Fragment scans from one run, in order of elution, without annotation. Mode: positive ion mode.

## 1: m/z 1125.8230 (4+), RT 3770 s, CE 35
strong (>30%): 1536.4301 1535.7130 1024.3906 714.4305
medium (5-30%): 1593.4393 1535.0402 1428.8048 1427.8087 1380.0031 870.6156 713.7480 657.9420 657.2720 656.6364 600.0544
weak (<5%): 1592.5477 1537.3881 1426.8092 1381.0774 1378.9869 1369.8446 1313.5728 1062.6047 1025.5312 715.4113 705.7189 705.1141 648.5693

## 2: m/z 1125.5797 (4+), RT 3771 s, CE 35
strong (>30%): 1535.9359
medium (5-30%): 1592.9327 1534.7115 1379.4366 1024.5435 1023.8263 714.3870 713.4948 657.2962 656.5598
weak (<5%): 1427.6705 1426.5713 1380.1819 1313.6504 1062.0132 869.9962 705.5463 658.0023 648.4955 600.4382 590.6957

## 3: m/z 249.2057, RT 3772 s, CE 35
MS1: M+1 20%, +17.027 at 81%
strong (>30%): 173.0258
medium (5-30%): 231.0013 221.0029 175.0010 116.8965 114.8546 100.9303
weak (<5%): 203.0947 193.0301 189.0259

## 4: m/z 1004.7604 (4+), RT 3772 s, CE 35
strong (>30%): 1227.5840 1141.6421 1091.4111 1077.9812 986.4226 843.5577 781.7380 681.5321
medium (5-30%): 1383.8766 1250.2552 1199.1987 1171.0012 1142.6675 1092.2504 1063.4015 951.7941 945.8384 940.9027 931.6750 923.1844 917.6877 913.1891 867.8544 850.4062 817.2974 811.0223 758.4479 735.2000

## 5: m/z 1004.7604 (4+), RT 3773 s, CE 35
strong (>30%): 1384.4293 1229.2998 1169.6123 1130.5920 1129.4675 1092.9612 1092.0693 1081.9290 985.8623 948.2898 947.6521 917.0183 914.5425 843.3527 830.1083 807.5449 781.0427 705.5957 681.3905
medium (5-30%): 1081.1162 1060.5203 1018.8865 930.1121 917.9620 732.4191 629.6479 518.9872 355.0357

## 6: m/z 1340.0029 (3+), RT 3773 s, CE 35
strong (>30%): 1621.1327 1478.0549 1371.2048
medium (5-30%): 1753.5154 1634.8545 1633.9561 1622.0315 1620.2826 1492.4098 1491.3278 1490.5570 1478.8253 1477.1732 1434.3868 1421.7338 1420.6626 1385.2864 1384.5167 1383.5486 1370.3450 1214.4120 1177.2136 1130.5485 1078.9485 1045.3562 1044.2422 777.0797 629.0786

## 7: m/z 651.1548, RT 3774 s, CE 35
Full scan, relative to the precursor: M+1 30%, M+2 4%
strong (>30%): 519.0972 271.0495
weak (<5%): 565.0268 475.1625 433.0306 403.1024

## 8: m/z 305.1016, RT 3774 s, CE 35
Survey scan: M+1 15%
strong (>30%): 203.0209

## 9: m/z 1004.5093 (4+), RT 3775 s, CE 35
strong (>30%): 1384.3792 1282.5394 1229.0354 1227.7701 1215.3191 1199.5095 1142.9376 1141.8313 1133.5669 1129.3186 1092.5994 1091.0582 1086.4790 1081.1160 987.6580 985.0967 917.1279 913.9297 901.1643 852.5807 843.3644 830.3318 781.1228 776.5499 681.3887 625.2036 617.4085 519.0775

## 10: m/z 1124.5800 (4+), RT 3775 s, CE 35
strong (>30%): 1536.6190 1535.6058
medium (5-30%): 1593.2959 1537.7207 1427.7091 1380.8661 1379.9757 1062.7334 1024.6705 870.6143 715.0728 714.1671 705.8091 657.1538
weak (<5%): 1430.1036 1428.6180 1313.4949 1202.2772 1025.4838 715.9236 701.1564 658.3147 648.4658

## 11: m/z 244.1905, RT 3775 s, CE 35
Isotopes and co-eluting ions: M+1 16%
strong (>30%): 226.1300
weak (<5%): 227.1479

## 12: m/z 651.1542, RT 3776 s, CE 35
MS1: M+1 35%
strong (>30%): 519.1880 271.0509
medium (5-30%): 433.0628
weak (<5%): 565.1783 475.2041 403.0076

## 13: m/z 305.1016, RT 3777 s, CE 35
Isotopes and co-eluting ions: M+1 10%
strong (>30%): 202.9603

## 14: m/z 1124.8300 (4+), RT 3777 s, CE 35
strong (>30%): 1535.2787 1534.4818 713.7578
medium (5-30%): 1536.8329 1536.1774 1426.6566 1379.3123 1023.9460 1023.0122 870.0792 714.7505 657.4771 656.7758 647.9568
weak (<5%): 1592.0922 1425.7448 1378.3649 1313.6321 1062.2241 1061.2878 923.3419 745.6760 712.6370 681.3750 678.4384 600.1050 542.1467 520.1178

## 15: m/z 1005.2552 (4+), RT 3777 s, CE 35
strong (>30%): 1228.5913 1169.3208 1143.4277 1130.3572 1091.3914 1079.2598 991.9647 948.2126 937.7236 681.4341
medium (5-30%): 1283.4133 1198.5029 1186.0928 1142.0200 1129.5181 1081.9709 1081.0415 985.5874 974.4425 960.8174 959.5166 931.1205 915.1383 887.7960 829.3025 782.5613 777.2539 513.0735

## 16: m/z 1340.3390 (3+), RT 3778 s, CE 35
strong (>30%): 1621.8668 1621.0808 1478.8478 1477.9861 1421.8749 1420.9528 1371.9701 1371.1034
medium (5-30%): 1753.5165 1635.9183 1635.0415 1634.2074 1623.0128 1491.8165 1479.9418 1423.1740 1385.2246 1384.5111 1370.3873 1277.2616 1215.2214 1177.4908 1130.7552 1045.1707 778.1575 777.1391 776.0728 629.1223

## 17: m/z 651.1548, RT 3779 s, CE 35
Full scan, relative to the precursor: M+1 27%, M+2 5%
strong (>30%): 519.1362 271.0427
weak (<5%): 633.1986 565.0438 475.1616 433.1089 403.2156

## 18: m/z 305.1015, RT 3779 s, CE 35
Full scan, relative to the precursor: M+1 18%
strong (>30%): 203.0292

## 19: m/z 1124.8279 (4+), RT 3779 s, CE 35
strong (>30%): 1535.4415 1534.4242
medium (5-30%): 1592.0819 1536.2679 1427.6782 1426.8004 1380.0514 1378.8247 1024.3391 1023.4269 869.5983 745.5665 714.4993 713.7590 713.1312 704.9000 656.9664 656.1591 647.4669 599.0533
weak (<5%): 1502.6626 1485.6538 1057.3838 649.1590 648.4055 607.3199 600.2590 598.3762

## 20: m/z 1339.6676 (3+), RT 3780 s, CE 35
strong (>30%): 1634.8810 1621.3683 1620.3331 1477.8727 1370.9414
medium (5-30%): 1753.4724 1695.0842 1633.8866 1492.3925 1491.3634 1479.4147 1478.7438 1434.0082 1421.2886 1420.3224 1384.8335 1383.8197 1371.9366 1277.3655 1228.0049 1214.8164 1176.5730 1045.2375 1004.9427 777.2678 776.5468
weak (<5%): 1572.2517 629.2340

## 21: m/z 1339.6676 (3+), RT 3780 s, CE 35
strong (>30%): 1621.8156 1621.1387 1478.4401 1421.4318 1371.8308 1371.0454
medium (5-30%): 1753.5734 1635.5128 1634.4236 1622.4344 1620.3646 1572.5056 1491.7015 1490.8934 1479.3394 1477.5436 1435.1067 1422.2344 1420.5529 1384.2927 1277.4744 1214.9813 1177.2301 1081.5469 1045.1606 1044.3774 777.0919 629.1199

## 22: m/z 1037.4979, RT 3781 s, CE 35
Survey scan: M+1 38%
strong (>30%): 1019.3010 1001.2454
medium (5-30%): 983.3945 933.4236 839.4072
weak (<5%): 907.0084 875.3693 871.3870 861.6302 857.4385 529.5657

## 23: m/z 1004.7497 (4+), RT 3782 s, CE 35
strong (>30%): 1373.8749 1228.9478 1227.8162 1143.6389 1129.6521 1092.3545 1081.8624 1081.1189 1079.5930 1063.5353 1045.0889 987.0264 985.7227 947.9015 918.5406 622.0328
medium (5-30%): 1421.8768 1216.2200 1187.2478 1131.0618 1092.9855 1018.7657 987.6841 975.4294 848.3967 811.0719 777.3475 681.4541

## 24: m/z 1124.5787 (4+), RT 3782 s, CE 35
strong (>30%): 1535.7228 1534.9008 1533.9413 714.0215
medium (5-30%): 1592.2880 1591.4347 1536.5096 1426.9952 1379.6876 1331.5675 1023.3655 870.6053 868.2570 745.4598 737.2749 715.2642 713.0839 656.5040 648.2661 634.4375 600.1542
weak (<5%): 1504.1527 1378.9535 1313.7327 916.6545 746.5314 706.2582 704.7355

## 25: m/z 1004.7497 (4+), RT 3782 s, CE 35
strong (>30%): 1229.0952 1228.3113 1142.2324 1141.5458 1092.5094 1091.8143 1080.8053 985.7786
medium (5-30%): 1414.3820 1371.6290 1227.4530 1198.9399 1081.4955 1026.4937 978.6639 948.0752 946.5885 918.4417 917.1984 914.3662 867.7198 810.4512 786.7601 722.1472 707.1323 624.6565 576.0688 512.0714

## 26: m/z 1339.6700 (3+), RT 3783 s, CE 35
strong (>30%): 1634.1510 1621.5753 1620.8784 1478.3739 1477.4337 1370.9869
medium (5-30%): 1753.2780 1635.8572 1634.9951 1620.2738 1491.6022 1490.7072 1434.5457 1433.4880 1421.7845 1421.1263 1420.5206 1385.2443 1384.3685 1383.5383 1371.7268 1370.2979 1276.3481 1214.7957 1130.7100 1045.2861 777.2716 629.0475

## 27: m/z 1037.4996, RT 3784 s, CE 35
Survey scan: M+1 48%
strong (>30%): 1019.4055 1001.2572
medium (5-30%): 1018.7990 983.3127 875.1520 839.3416
weak (<5%): 933.4153 861.3766

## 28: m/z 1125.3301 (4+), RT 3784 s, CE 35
strong (>30%): 1535.7252 1534.8156
medium (5-30%): 1592.2363 1536.5850 1428.9536 1427.6002 1426.5206 1379.4792 1378.5848 1023.7894 714.4268 713.5394 705.1049 657.2650 656.6638
weak (<5%): 1592.9426 1380.4772 1313.5167 1199.2206 1061.9872 1024.6672 870.7297 870.0022 763.1609 647.6472 599.8438 591.6515 590.7644

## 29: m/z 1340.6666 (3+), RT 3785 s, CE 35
strong (>30%): 1621.9269 1621.0673 1478.8043 1477.8741 1421.7184 1371.8152 1370.9092
medium (5-30%): 1753.4657 1634.8468 1572.3253 1491.8488 1491.0905 1434.8845 1421.0785 1420.4463 1385.3152 1384.3979 1277.6877 1215.4246 1177.3464 1130.6526 1045.0433 1044.0996 1005.5070 777.1452 776.3129 629.2157 611.2701

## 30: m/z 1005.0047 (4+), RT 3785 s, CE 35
strong (>30%): 1228.4655 1169.2572 1093.0369 1081.8595 1080.9679 986.0559 948.3335
medium (5-30%): 1371.2142 1219.3982 1218.6831 1214.8533 1201.1530 1169.9091 1129.6777 1119.3790 1088.7273 1082.8290 1079.6411 987.4833 986.6614 940.5581 921.9060 918.8706 917.7316 915.3379 765.4641 518.7930 345.1586

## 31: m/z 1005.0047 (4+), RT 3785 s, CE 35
strong (>30%): 1384.4041 1249.8579 1228.3804 1227.0256 1168.5771 1144.6871 1142.2114 1141.1797 1091.0312 926.7009 923.3848 919.0687 873.8728 867.4736 866.6273 858.7593 782.3375 781.5469 679.1161 411.4665
medium (5-30%): 1370.2396 1182.5665 986.6252 948.4781 931.8130 922.7208 917.6433 916.9923

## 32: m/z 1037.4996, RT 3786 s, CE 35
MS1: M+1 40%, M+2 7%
strong (>30%): 1019.2664 1001.2614
medium (5-30%): 983.3765 839.3173
weak (<5%): 907.4626 871.3983

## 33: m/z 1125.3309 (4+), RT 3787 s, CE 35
strong (>30%): 1535.7214
medium (5-30%): 1534.5469 1426.2605 1378.9075 1061.8730 1024.0223 870.2321 714.5563 713.7687 705.0053 656.6702 600.1546
weak (<5%): 1592.7057 1427.4205 1379.8090 1250.0447 1000.6033 657.4718 542.8580

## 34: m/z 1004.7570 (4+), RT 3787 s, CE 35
strong (>30%): 1384.6677 1371.3762 1232.8834 1229.1840 1228.1912 1227.5477 1142.2251 1129.9788 1092.7617 1092.1571 1091.5525 1079.0386 1018.6738 923.0525 922.4479 918.0723 908.4805 867.6263 843.1915 777.0411 772.0817 625.6282 287.1345
medium (5-30%): 940.9495 909.3514 882.7921 814.4998 519.1516

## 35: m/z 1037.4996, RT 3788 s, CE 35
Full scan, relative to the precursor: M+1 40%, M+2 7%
strong (>30%): 1020.2236 1002.3162
medium (5-30%): 840.5636
weak (<5%): 984.5198 933.2371 890.3279 862.3309 839.1328 786.7369 709.3873

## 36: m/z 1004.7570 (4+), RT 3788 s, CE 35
strong (>30%): 1228.2310 1227.3212 1142.4036 1141.7454 1133.2875 1092.2845 1091.4336 1080.9543 924.3093 923.1515 917.3866 867.7727
medium (5-30%): 1570.4493 1383.1393 1199.0493 1185.5942 1175.7600 1089.5560 1081.6904 1026.8768 1019.0604 1017.7605 990.2791 918.2484 914.9740 843.2845 810.8534 601.3641

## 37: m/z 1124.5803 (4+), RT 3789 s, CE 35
strong (>30%): 1536.0490 1535.1742 714.1108
medium (5-30%): 1592.6693 1534.4744 1503.5082 1427.7153 1379.7582 1379.1132 1061.7515 1024.0278 1023.3804 714.9539 713.1776 705.0077 657.4715 656.6688 600.0081
weak (<5%): 1429.1129 1426.7496 1380.3776 1313.7346 1201.6979 1024.7090 870.4679 869.4828 648.5999 533.7833

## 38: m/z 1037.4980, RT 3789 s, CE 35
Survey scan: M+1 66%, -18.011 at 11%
strong (>30%): 1020.2329 1002.2720
medium (5-30%): 934.3800 840.2780
weak (<5%): 994.2869 876.3530 862.2307

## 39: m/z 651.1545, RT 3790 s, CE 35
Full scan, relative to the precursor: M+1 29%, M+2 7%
strong (>30%): 520.1121 272.0248 271.0542
medium (5-30%): 566.3064 565.5754 519.1148 434.2211
weak (<5%): 608.0568 476.0353 432.9877 314.0952

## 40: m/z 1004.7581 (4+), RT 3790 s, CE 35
strong (>30%): 1216.2219 1169.7163 1082.0706 1081.2750 986.3140 948.4187 914.8317 776.6061
medium (5-30%): 1493.1877 1412.7841 1372.4164 1277.2332 1228.9498 1199.2991 1130.9240 1092.6298 1078.9996 987.1288 974.0535 969.5598 961.0880 931.7747 924.2874 918.2631 895.3270 843.5314 777.3954 610.3834

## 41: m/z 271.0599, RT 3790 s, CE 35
strong (>30%): 253.1568 203.0557 152.9546
medium (5-30%): 252.1523 243.1391 235.0937 228.9266 226.0853 225.1133 210.9607 163.0896 147.0868
weak (<5%): 256.1823 242.1376 240.2464 239.0878 230.0666 215.1635 213.2067 187.1358 183.0331 171.1557 154.8191 154.0628 145.0179 135.0080 119.0200 108.9625

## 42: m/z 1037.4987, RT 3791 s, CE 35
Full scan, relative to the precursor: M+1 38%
strong (>30%): 1020.4254 1002.2595
medium (5-30%): 1019.7875 984.4370 840.2570
weak (<5%): 1002.8652 890.4674 858.2332 758.2601

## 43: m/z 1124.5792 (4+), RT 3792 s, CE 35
strong (>30%): 1535.8304 1534.9927 713.5892
medium (5-30%): 1534.2065 1503.0696 1429.0532 1379.1775 1023.8440 1022.8541 714.3385 657.5573 656.7404
weak (<5%): 1649.3822 1592.9857 1592.0724 1536.9001 1427.6688 1426.9323 1201.1038 1047.6013 1024.9080 705.1848 700.2006 655.5792 648.4596 647.6954 599.6802 525.2181

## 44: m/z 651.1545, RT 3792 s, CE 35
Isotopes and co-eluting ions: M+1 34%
strong (>30%): 520.1256 519.2521 272.1377 271.0704
medium (5-30%): 566.1837 476.1004 434.1482
weak (<5%): 633.6253 618.7757 502.1098 475.0293 433.1302 404.0917 403.2719

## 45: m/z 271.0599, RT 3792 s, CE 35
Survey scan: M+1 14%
strong (>30%): 252.9969 202.9909 153.0166
medium (5-30%): 243.1400 239.1032 229.1060 225.0517 210.9450 162.9250 145.0452 118.9650
weak (<5%): 255.8293 254.0465 242.2803 235.1088 224.2494 223.0366 221.1605 215.1090 197.1916 186.9070 182.9836 177.0545 172.9723 157.1309 153.9603 143.0450 111.1159

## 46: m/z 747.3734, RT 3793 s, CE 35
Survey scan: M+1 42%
strong (>30%): 585.2864
medium (5-30%): 729.2792 567.3950

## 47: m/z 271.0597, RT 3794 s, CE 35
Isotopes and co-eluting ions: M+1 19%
strong (>30%): 253.0981 229.0559 203.0467 152.9436
medium (5-30%): 254.1261 243.0934 239.0505 225.1871 210.9665 189.0641 154.0489 147.1107 144.9425 134.8370 118.9879
weak (<5%): 247.1861 235.0389 230.1452 227.1955 213.0573 210.0041 193.0943 191.1851 184.9614 171.1776 158.0841 156.9874 121.0022

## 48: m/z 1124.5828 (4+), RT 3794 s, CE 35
strong (>30%): 1535.8729 1535.0072 714.0266
medium (5-30%): 1592.5973 1534.1178 1429.2111 1427.2886 1379.5818 1313.7156 1062.0345 1061.2227 1024.3053 1023.5696 713.1348 705.4940 704.7519 657.0474 656.2784 647.8722 600.4278
weak (<5%): 870.6930 869.2949 714.9258 690.5590 657.6943 599.7667 542.2768 541.3506

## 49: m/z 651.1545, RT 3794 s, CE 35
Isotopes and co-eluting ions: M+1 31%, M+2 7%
strong (>30%): 520.1838 519.2657 272.0515 271.0845
medium (5-30%): 634.3574 566.0645 434.2123
weak (<5%): 633.5165 475.7579 404.1496

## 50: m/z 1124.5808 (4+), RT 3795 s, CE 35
strong (>30%): 1536.0092 1535.1007 714.1652
medium (5-30%): 1592.7048 1536.9030 1427.7268 1379.8693 1379.1179 1062.1407 1024.2350 870.2632 714.9613 713.2077 704.6499 657.1194
weak (<5%): 1569.0132 1537.8696 1429.4269 1426.7177 1380.8751 1313.5122 820.6807 705.4129 657.7804 648.4871 647.8170 643.0793 600.5338

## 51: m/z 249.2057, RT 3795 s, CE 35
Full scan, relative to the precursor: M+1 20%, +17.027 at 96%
strong (>30%): 173.0011
medium (5-30%): 231.0630 174.9980 117.0092 115.0278
weak (<5%): 221.1990 203.1714 100.8762

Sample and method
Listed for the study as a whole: Petroselinum crispum, blank sample
Instrument: LTQ-FT (Thermo Fisher Scientific)
This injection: cultivar: Paramount; tissue: shoot; organism: Petroselinum crispum; treatment: greenhouse grown, 15N labeled
Study: LC-MS analysis of parsley
Accession: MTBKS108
